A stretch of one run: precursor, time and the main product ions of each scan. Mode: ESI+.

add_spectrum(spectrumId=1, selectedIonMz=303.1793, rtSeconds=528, Mz=[100.023, 107.049, 112.075, 155.019, 156.020, 171.014, 172.010, 172.987, 174.090, 178.035, 192.015, 203.092, 220.086, 221.103, 225.122, 237.094, 243.161, 255.113, 287.169, 303.175], h=[5, 6, 5, 37, 7, 100, 16, 8, 5, 8, 7, 5, 5, 13, 5, 22, 5, 5, 6, 6])

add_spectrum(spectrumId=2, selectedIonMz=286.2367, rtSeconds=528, Mz=[95.082, 110.070, 132.102, 137.009, 153.002, 155.019, 156.015, 156.995, 169.048, 171.013, 172.010, 172.987, 178.132, 221.103], h=[4, 10, 11, 9, 12, 26, 4, 7, 5, 100, 10, 5, 9, 4])

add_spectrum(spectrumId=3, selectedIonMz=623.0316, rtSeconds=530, Mz=[269.933, 290.931, 291.936, 331.952, 351.960, 353.959, 371.963, 393.973, 395.965, 411.980, 413.977, 415.970, 455.984, 457.980, 475.991, 477.004, 477.989, 540.005, 541.008, 558.013, 623.033], h=[5, 4, 5, 13, 14, 6, 6, 24, 5, 4, 18, 13, 18, 8, 29, 5, 40, 100, 10, 32, 90])

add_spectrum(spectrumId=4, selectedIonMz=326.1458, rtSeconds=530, Mz=[99.026, 111.079, 132.012, 167.062, 168.062, 171.011, 179.077, 185.071, 185.165, 186.076, 197.090, 213.066, 214.067, 244.123, 280.145, 281.153], h=[4, 4, 5, 24, 4, 8, 6, 100, 5, 14, 6, 42, 5, 6, 35, 9])

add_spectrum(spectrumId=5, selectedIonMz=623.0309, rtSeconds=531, Mz=[269.936, 289.942, 290.927, 291.933, 311.948, 329.961, 331.950, 333.950, 351.957, 391.982, 393.970, 411.982, 413.978, 415.971, 455.986, 475.992, 477.990, 540.005, 541.016, 558.014, 602.011, 623.032], h=[5, 6, 6, 6, 5, 5, 15, 5, 11, 5, 22, 5, 16, 18, 18, 23, 35, 100, 11, 30, 5, 89])

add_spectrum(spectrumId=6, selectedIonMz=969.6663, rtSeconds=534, Mz=[117.091, 153.039, 174.093, 188.103, 213.165, 229.153, 283.197, 371.166, 380.192, 396.096, 405.293, 423.248, 426.295, 454.201, 564.265, 587.555, 643.273, 752.401, 923.460, 967.463, 967.655, 969.670], h=[10, 4, 5, 4, 5, 9, 4, 4, 4, 4, 5, 4, 4, 5, 4, 8, 4, 4, 7, 4, 4, 100])

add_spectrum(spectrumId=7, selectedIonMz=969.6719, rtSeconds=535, Mz=[101.096, 175.131, 197.127, 229.153, 232.988, 286.144, 301.070, 301.174, 326.724, 329.029, 331.094, 371.184, 392.080, 399.232, 458.172, 584.078, 673.275, 709.503, 793.234, 923.458, 967.478, 969.668], h=[4, 4, 3, 12, 3, 3, 3, 3, 3, 3, 3, 3, 3, 4, 3, 3, 4, 4, 3, 5, 5, 100])

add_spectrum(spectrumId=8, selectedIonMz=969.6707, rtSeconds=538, Mz=[121.105, 173.094, 229.053, 230.116, 244.124, 245.109, 245.136, 250.069, 402.211, 407.235, 409.226, 443.002, 448.167, 466.120, 497.179, 574.263, 588.545, 590.225, 713.486, 967.410, 967.457, 969.669], h=[5, 5, 5, 7, 5, 6, 7, 5, 5, 5, 5, 6, 5, 6, 5, 7, 7, 8, 5, 6, 5, 100])

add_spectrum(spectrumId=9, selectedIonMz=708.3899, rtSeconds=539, Mz=[130.065, 147.077, 169.133, 170.064, 189.087, 215.142, 225.162, 244.129, 245.135, 260.151, 269.153, 277.124, 308.107, 324.130, 366.205, 389.170, 401.182, 440.201, 451.214, 483.236, 503.352, 661.273], h=[7, 25, 6, 9, 7, 6, 7, 100, 17, 6, 7, 5, 7, 7, 15, 5, 5, 7, 5, 6, 6, 6])

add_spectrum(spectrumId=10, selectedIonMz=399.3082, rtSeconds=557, Mz=[112.023, 177.098, 197.034, 199.064, 211.108, 267.030, 268.041, 268.085, 269.110, 283.121, 291.164, 296.283, 336.225, 339.149, 343.215, 369.185, 399.307], h=[4, 5, 4, 4, 5, 4, 4, 8, 4, 4, 10, 4, 15, 5, 4, 4, 100])

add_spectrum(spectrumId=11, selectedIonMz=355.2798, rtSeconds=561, Mz=[95.006, 101.044, 119.053, 123.048, 123.120, 125.006, 131.047, 133.068, 138.090, 142.066, 147.085, 153.094, 161.101, 164.041, 241.116, 244.121, 245.077, 271.106, 307.151, 327.105, 340.074, 355.279], h=[5, 9, 21, 10, 5, 5, 6, 18, 5, 5, 9, 5, 6, 5, 7, 5, 5, 5, 5, 5, 7, 100])

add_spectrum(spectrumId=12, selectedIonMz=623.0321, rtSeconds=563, Mz=[289.939, 291.939, 329.957, 331.953, 351.958, 353.954, 371.966, 373.975, 393.970, 413.978, 415.972, 455.989, 457.977, 475.993, 477.988, 540.006, 541.004, 558.017, 619.438, 620.442, 621.440, 623.032], h=[6, 5, 4, 16, 7, 5, 5, 5, 20, 12, 16, 20, 8, 20, 38, 88, 15, 24, 38, 57, 15, 100])

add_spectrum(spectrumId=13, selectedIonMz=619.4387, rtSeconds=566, Mz=[269.935, 287.950, 289.943, 291.938, 309.945, 311.945, 331.954, 349.967, 351.960, 393.971, 413.980, 415.970, 416.954, 455.986, 457.985, 475.990, 477.986, 540.005, 540.999, 558.016, 602.017, 619.439], h=[1, 1, 1, 1, 1, 1, 1, 1, 1, 4, 2, 2, 1, 4, 1, 4, 7, 16, 2, 8, 1, 100])

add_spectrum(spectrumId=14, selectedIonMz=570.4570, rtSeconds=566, Mz=[107.068, 115.032, 133.085, 134.086, 158.083, 177.110, 184.064, 195.117, 239.145, 252.115, 261.129, 263.208, 265.071, 277.949, 283.179, 284.283, 326.210, 328.114, 364.185, 367.151, 371.225, 372.229], h=[7, 6, 100, 7, 8, 68, 7, 7, 10, 6, 6, 7, 8, 6, 7, 22, 9, 6, 16, 7, 47, 9])

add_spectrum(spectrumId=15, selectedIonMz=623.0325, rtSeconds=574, Mz=[125.994, 269.936, 289.938, 331.954, 351.960, 353.957, 393.967, 411.982, 413.978, 414.981, 415.973, 455.987, 457.981, 475.993, 477.988, 540.006, 541.011, 558.015, 619.438, 620.439, 621.445, 623.033], h=[5, 6, 5, 15, 14, 6, 30, 5, 15, 5, 17, 24, 8, 15, 34, 100, 11, 40, 11, 16, 6, 98])

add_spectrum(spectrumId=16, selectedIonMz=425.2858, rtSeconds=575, Mz=[118.045, 138.128, 149.020, 183.041, 195.111, 223.104, 237.105, 309.163, 311.098, 313.199, 315.123, 324.323, 328.120, 351.235, 381.066, 425.287], h=[3, 4, 4, 5, 7, 6, 5, 3, 4, 4, 5, 5, 4, 4, 4, 100])

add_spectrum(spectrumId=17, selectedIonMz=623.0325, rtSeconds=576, Mz=[245.936, 269.936, 287.950, 289.941, 290.928, 331.949, 351.958, 373.956, 393.969, 413.977, 415.969, 455.985, 457.986, 475.995, 477.987, 478.989, 540.006, 541.006, 558.017, 559.018, 620.439, 623.034], h=[5, 6, 6, 8, 9, 15, 16, 8, 21, 22, 12, 26, 9, 26, 48, 8, 97, 14, 44, 8, 6, 100])

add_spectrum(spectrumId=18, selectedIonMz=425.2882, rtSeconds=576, Mz=[123.115, 132.079, 150.021, 169.036, 170.119, 176.063, 181.077, 196.119, 206.115, 220.142, 223.102, 230.245, 237.155, 264.061, 265.074, 267.134, 315.127, 316.110, 324.319, 325.328, 382.189, 425.290], h=[7, 8, 7, 8, 8, 9, 7, 8, 7, 8, 11, 9, 7, 8, 8, 11, 19, 7, 28, 9, 7, 100])

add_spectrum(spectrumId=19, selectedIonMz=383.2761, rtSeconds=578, Mz=[155.087, 158.062, 178.083, 178.124, 194.075, 224.092, 225.161, 234.115, 237.069, 251.105, 263.098, 264.105, 280.129, 291.170, 292.144, 311.144, 336.224, 337.232, 381.203, 381.255, 381.289, 383.274], h=[7, 6, 7, 8, 6, 9, 7, 7, 6, 5, 17, 6, 6, 51, 8, 6, 48, 6, 6, 5, 41, 100])

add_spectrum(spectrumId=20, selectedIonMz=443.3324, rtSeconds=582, Mz=[110.021, 170.105, 184.071, 195.106, 197.086, 205.202, 206.084, 213.093, 214.008, 234.010, 247.106, 299.104, 300.249, 302.142, 336.242, 397.223, 399.216, 409.278, 441.163, 441.274, 443.334], h=[3, 3, 4, 4, 4, 3, 3, 3, 3, 5, 3, 3, 3, 3, 3, 3, 5, 3, 5, 3, 100])

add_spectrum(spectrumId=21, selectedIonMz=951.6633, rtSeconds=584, Mz=[158.123, 183.140, 184.150, 229.149, 234.015, 251.047, 265.112, 270.131, 284.121, 323.058, 437.198, 443.164, 509.317, 589.563, 684.494, 712.090, 837.026, 948.515, 948.577, 949.695, 951.658], h=[2, 2, 2, 4, 2, 2, 2, 2, 2, 2, 2, 2, 3, 2, 2, 3, 2, 3, 2, 2, 100])

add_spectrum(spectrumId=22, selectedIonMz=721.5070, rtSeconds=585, Mz=[136.079, 144.074, 211.140, 212.105, 226.107, 229.146, 230.103, 261.120, 318.062, 327.058, 343.183, 343.209, 351.102, 395.135, 395.184, 437.195, 497.197, 527.098, 534.215, 718.459, 719.547, 721.507], h=[2, 2, 2, 2, 2, 3, 2, 2, 2, 2, 2, 2, 2, 2, 2, 2, 2, 2, 2, 2, 2, 100])

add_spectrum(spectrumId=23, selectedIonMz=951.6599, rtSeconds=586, Mz=[112.061, 225.040, 234.012, 289.073, 354.093, 386.123, 482.176, 548.240, 577.157, 642.181, 681.263, 693.387, 759.760, 809.382, 947.709, 951.660], h=[2, 2, 2, 2, 2, 1, 2, 2, 1, 2, 1, 2, 1, 2, 1, 100])

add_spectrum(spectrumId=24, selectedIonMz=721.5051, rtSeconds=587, Mz=[183.147, 229.145, 251.111, 273.123, 282.147, 301.124, 315.190, 341.077, 380.097, 398.164, 419.236, 437.192, 497.207, 547.157, 580.294, 587.541, 588.298, 605.200, 677.312, 718.407, 719.426, 721.508], h=[3, 2, 2, 2, 2, 2, 2, 2, 2, 2, 2, 5, 3, 2, 2, 3, 2, 2, 2, 3, 2, 100])

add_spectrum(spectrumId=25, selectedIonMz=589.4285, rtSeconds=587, Mz=[587.547, 589.428], h=[21, 100])

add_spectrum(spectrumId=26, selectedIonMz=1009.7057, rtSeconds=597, Mz=[99.083, 157.123, 158.124, 165.120, 254.044, 394.272, 415.168, 465.181, 478.182, 586.216, 663.022, 1005.766, 1007.656, 1007.784, 1009.698], h=[2, 4, 2, 2, 2, 2, 2, 2, 2, 3, 2, 4, 2, 2, 100])

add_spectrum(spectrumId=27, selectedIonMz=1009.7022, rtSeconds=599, Mz=[111.077, 152.079, 157.121, 158.127, 181.038, 183.152, 215.165, 244.129, 340.109, 345.108, 413.105, 475.176, 476.262, 486.120, 529.021, 962.355, 1005.276, 1005.767, 1006.756, 1007.042, 1007.473, 1009.703], h=[1, 1, 6, 2, 1, 2, 1, 2, 1, 1, 1, 1, 1, 1, 1, 1, 2, 2, 2, 1, 2, 100])

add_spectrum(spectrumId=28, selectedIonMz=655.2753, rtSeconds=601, Mz=[147.073, 148.066, 169.133, 178.119, 184.077, 185.170, 188.073, 189.091, 190.010, 244.140, 249.099, 279.156, 310.210, 429.150, 465.216, 497.230, 582.239, 596.275, 652.293, 653.298, 653.350, 655.274], h=[3, 4, 3, 3, 4, 4, 4, 3, 3, 4, 4, 3, 3, 3, 4, 3, 3, 6, 6, 4, 4, 100])

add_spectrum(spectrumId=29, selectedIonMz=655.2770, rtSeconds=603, Mz=[157.099, 183.087, 197.127, 228.099, 229.147, 244.128, 245.135, 282.074, 301.009, 302.211, 303.059, 324.166, 352.128, 365.109, 381.160, 383.126, 436.153, 563.292, 596.293, 635.184, 653.272, 655.276], h=[4, 3, 3, 3, 3, 9, 5, 5, 3, 3, 4, 3, 5, 3, 3, 3, 4, 3, 6, 3, 6, 100])

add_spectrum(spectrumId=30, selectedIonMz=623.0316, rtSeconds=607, Mz=[287.945, 289.941, 329.955, 331.954, 333.960, 351.961, 353.953, 354.940, 391.972, 393.968, 413.979, 415.972, 455.987, 457.983, 475.992, 477.987, 478.988, 540.007, 541.013, 558.017, 559.012, 623.035], h=[6, 10, 6, 5, 5, 11, 6, 5, 5, 19, 15, 14, 17, 5, 20, 45, 8, 100, 8, 36, 5, 91])

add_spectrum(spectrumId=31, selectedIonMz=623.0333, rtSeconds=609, Mz=[289.940, 327.975, 329.957, 331.953, 349.962, 351.958, 353.954, 371.972, 393.973, 413.975, 415.969, 433.987, 455.985, 457.977, 475.989, 477.991, 478.993, 496.004, 540.004, 541.009, 558.016, 623.033], h=[8, 4, 5, 14, 5, 8, 6, 5, 20, 10, 12, 5, 23, 9, 24, 41, 4, 4, 97, 13, 33, 100])

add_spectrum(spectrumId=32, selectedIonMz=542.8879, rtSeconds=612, Mz=[115.075, 117.090, 157.124, 215.161, 223.100, 245.128, 255.149, 256.262, 257.264, 284.299, 311.290, 314.180, 331.243, 371.246, 385.121, 411.272, 429.281, 483.304, 540.539, 541.194, 541.226, 541.312], h=[18, 24, 100, 35, 16, 16, 17, 50, 42, 25, 39, 19, 19, 21, 17, 19, 31, 17, 73, 17, 20, 39])

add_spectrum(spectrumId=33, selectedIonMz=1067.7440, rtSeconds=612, Mz=[97.062, 115.075, 157.122, 405.269, 406.333, 602.139, 685.428, 727.805, 1067.744], h=[2, 2, 5, 3, 3, 2, 3, 3, 100])

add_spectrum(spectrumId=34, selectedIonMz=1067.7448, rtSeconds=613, Mz=[117.091, 157.121, 158.121, 171.086, 233.175, 371.095, 406.089, 455.219, 531.235, 925.470, 1062.776, 1067.750], h=[3, 7, 2, 2, 2, 2, 2, 2, 2, 2, 2, 100])

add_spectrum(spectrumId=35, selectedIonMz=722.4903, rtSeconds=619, Mz=[133.083, 439.202, 440.201, 457.230, 480.467, 495.265, 496.275, 551.329, 552.335, 553.334, 607.394, 608.392, 663.456, 664.450, 685.438, 703.438], h=[4, 10, 6, 7, 4, 62, 16, 76, 23, 7, 41, 19, 25, 7, 100, 5])

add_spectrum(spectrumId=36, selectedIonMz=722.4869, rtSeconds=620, Mz=[97.105, 284.160, 421.139, 439.199, 440.206, 495.209, 495.264, 496.265, 510.222, 537.203, 551.329, 552.332, 558.249, 607.389, 608.390, 663.450, 664.464, 665.455, 685.436, 686.446, 720.326, 720.381], h=[5, 7, 5, 9, 5, 8, 59, 14, 8, 5, 49, 24, 5, 44, 29, 18, 7, 5, 100, 10, 5, 6])

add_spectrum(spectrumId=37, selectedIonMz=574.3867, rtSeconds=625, Mz=[99.078, 155.077, 157.121, 166.091, 176.066, 211.150, 215.163, 242.121, 295.197, 301.149, 317.095, 326.204, 342.184, 346.067, 349.166, 351.141, 392.210, 397.282, 417.198, 487.315, 527.361, 574.384], h=[7, 7, 34, 6, 6, 6, 16, 6, 6, 6, 6, 10, 9, 6, 7, 6, 6, 7, 6, 6, 8, 100])

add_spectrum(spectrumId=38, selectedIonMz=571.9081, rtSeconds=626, Mz=[97.066, 115.075, 117.093, 157.122, 170.062, 182.118, 183.090, 215.166, 279.126, 284.295, 309.139, 340.185, 353.227, 371.233, 429.280, 469.306, 487.331, 505.337, 528.989, 563.391, 569.197, 569.248], h=[21, 26, 18, 100, 18, 19, 19, 28, 20, 23, 17, 30, 20, 27, 61, 24, 37, 21, 20, 20, 21, 27])

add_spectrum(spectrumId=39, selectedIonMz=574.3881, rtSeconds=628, Mz=[115.071, 142.101, 157.122, 170.058, 183.148, 233.085, 264.175, 295.186, 299.129, 305.054, 330.104, 371.240, 412.259, 429.280, 430.272, 447.289, 469.325, 487.312, 545.379, 564.257, 574.386], h=[8, 3, 23, 5, 6, 3, 3, 3, 4, 3, 4, 8, 3, 7, 4, 4, 5, 3, 4, 3, 100])

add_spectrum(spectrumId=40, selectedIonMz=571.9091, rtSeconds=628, Mz=[99.080, 115.079, 157.119, 206.141, 215.164, 216.165, 227.000, 293.205, 315.181, 326.111, 331.238, 365.021, 365.211, 371.172, 429.284, 447.285, 507.262, 545.360, 568.561, 569.205, 569.255, 570.171], h=[29, 39, 100, 26, 77, 21, 17, 18, 17, 19, 22, 18, 20, 20, 22, 16, 17, 19, 24, 16, 22, 16])

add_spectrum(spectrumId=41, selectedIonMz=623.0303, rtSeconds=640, Mz=[212.915, 248.981, 290.926, 331.953, 351.962, 373.965, 393.967, 394.977, 396.953, 413.971, 415.975, 416.957, 455.985, 457.980, 475.994, 477.989, 478.983, 540.008, 541.009, 558.023, 621.421, 623.029], h=[5, 5, 6, 14, 14, 6, 21, 5, 5, 15, 14, 6, 18, 5, 16, 41, 6, 100, 11, 37, 8, 89])

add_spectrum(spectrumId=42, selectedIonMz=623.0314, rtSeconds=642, Mz=[269.936, 282.277, 289.938, 291.936, 309.951, 331.949, 333.950, 351.960, 352.021, 393.973, 395.960, 413.971, 415.967, 455.948, 455.989, 476.000, 477.991, 494.001, 540.003, 541.006, 558.014, 623.028], h=[8, 6, 6, 8, 7, 13, 10, 8, 6, 20, 6, 8, 18, 6, 15, 12, 44, 6, 86, 13, 29, 100])

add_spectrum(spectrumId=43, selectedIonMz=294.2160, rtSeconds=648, Mz=[120.074, 125.067, 137.072, 138.083, 158.062, 162.090, 163.072, 165.089, 166.074, 173.069, 194.078, 197.083, 205.114, 216.004, 221.165, 222.166, 247.139, 248.150, 249.161, 250.155, 251.040, 294.215], h=[6, 14, 24, 6, 6, 8, 5, 5, 5, 6, 7, 6, 5, 7, 49, 7, 23, 12, 100, 17, 5, 37])

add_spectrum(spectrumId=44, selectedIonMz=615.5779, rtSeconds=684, Mz=[138.060, 183.104, 199.019, 205.064, 219.999, 239.074, 240.165, 273.022, 295.088, 329.238, 345.144, 395.156, 422.200, 479.267, 559.511, 615.582], h=[5, 5, 7, 6, 5, 6, 5, 6, 5, 6, 5, 6, 5, 5, 20, 100])

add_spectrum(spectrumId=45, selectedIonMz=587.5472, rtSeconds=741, Mz=[160.036, 162.051, 175.030, 202.079, 231.051, 245.113, 254.093, 273.139, 320.090, 437.201, 571.252, 585.534, 587.546], h=[6, 5, 6, 5, 4, 5, 5, 5, 4, 5, 5, 5, 100])

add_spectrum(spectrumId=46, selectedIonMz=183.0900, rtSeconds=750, Mz=[113.966, 115.055, 142.064, 183.088], h=[5, 14, 5, 100])

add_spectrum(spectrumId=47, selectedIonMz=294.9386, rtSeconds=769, Mz=[125.069, 131.007, 133.977, 137.070, 140.142, 158.962, 172.037, 182.134, 184.983, 193.131, 194.137, 221.166, 233.009, 237.109, 248.157, 249.159, 250.163, 254.280, 292.203, 293.043, 293.137, 293.202], h=[24, 21, 7, 8, 6, 9, 6, 6, 8, 9, 7, 35, 6, 6, 11, 100, 26, 10, 10, 9, 13, 17])

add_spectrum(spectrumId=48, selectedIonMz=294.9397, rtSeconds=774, Mz=[97.007, 123.033, 125.070, 137.071, 158.968, 164.993, 180.107, 193.136, 209.018, 221.165, 222.155, 226.943, 238.131, 248.144, 249.122, 249.160, 250.162, 254.151, 255.113, 293.097, 293.148, 293.290], h=[5, 5, 17, 8, 15, 9, 5, 11, 5, 21, 5, 6, 6, 8, 6, 100, 23, 5, 7, 7, 11, 6])

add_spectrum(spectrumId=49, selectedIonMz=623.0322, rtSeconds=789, Mz=[186.119, 204.970, 284.126, 287.951, 289.942, 290.924, 291.938, 331.954, 351.957, 373.974, 393.971, 413.975, 415.973, 455.988, 457.983, 475.993, 477.988, 540.005, 541.008, 558.017, 559.024, 623.032], h=[5, 5, 7, 5, 7, 6, 5, 15, 7, 5, 33, 13, 17, 22, 10, 28, 42, 100, 20, 39, 5, 95])

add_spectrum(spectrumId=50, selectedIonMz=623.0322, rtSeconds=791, Mz=[269.936, 287.946, 289.942, 290.926, 291.937, 331.953, 333.951, 351.957, 373.965, 393.967, 395.965, 413.975, 415.975, 455.984, 457.979, 475.991, 477.988, 478.979, 540.008, 541.008, 558.016, 623.032], h=[5, 5, 12, 5, 5, 9, 5, 8, 5, 19, 6, 11, 18, 17, 8, 18, 35, 5, 100, 17, 28, 96])

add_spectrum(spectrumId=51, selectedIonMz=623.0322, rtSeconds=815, Mz=[248.977, 289.942, 290.926, 291.938, 329.958, 331.953, 351.959, 353.956, 373.966, 393.970, 395.967, 413.973, 415.973, 455.988, 457.983, 475.995, 477.989, 540.005, 541.009, 558.017, 559.018, 623.033], h=[5, 9, 5, 4, 6, 12, 8, 7, 4, 22, 5, 15, 15, 20, 6, 23, 37, 95, 13, 32, 6, 100])

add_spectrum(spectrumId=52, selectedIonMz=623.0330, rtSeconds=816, Mz=[289.944, 291.939, 331.952, 351.957, 353.952, 373.958, 393.968, 395.965, 413.976, 415.973, 455.986, 457.983, 475.991, 477.989, 540.005, 541.011, 558.017, 623.033], h=[6, 5, 12, 7, 5, 4, 21, 5, 15, 12, 19, 9, 23, 41, 100, 13, 34, 91])

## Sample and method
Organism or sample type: Cutibacterium acnes
Mass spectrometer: maXis
Strain: KPA171202
Material: culture supernatant XAD16 extract
Setting: anaerobic culture
Medium: BHI liquid medium
Method: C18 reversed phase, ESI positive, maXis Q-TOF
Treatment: monoculture
Study: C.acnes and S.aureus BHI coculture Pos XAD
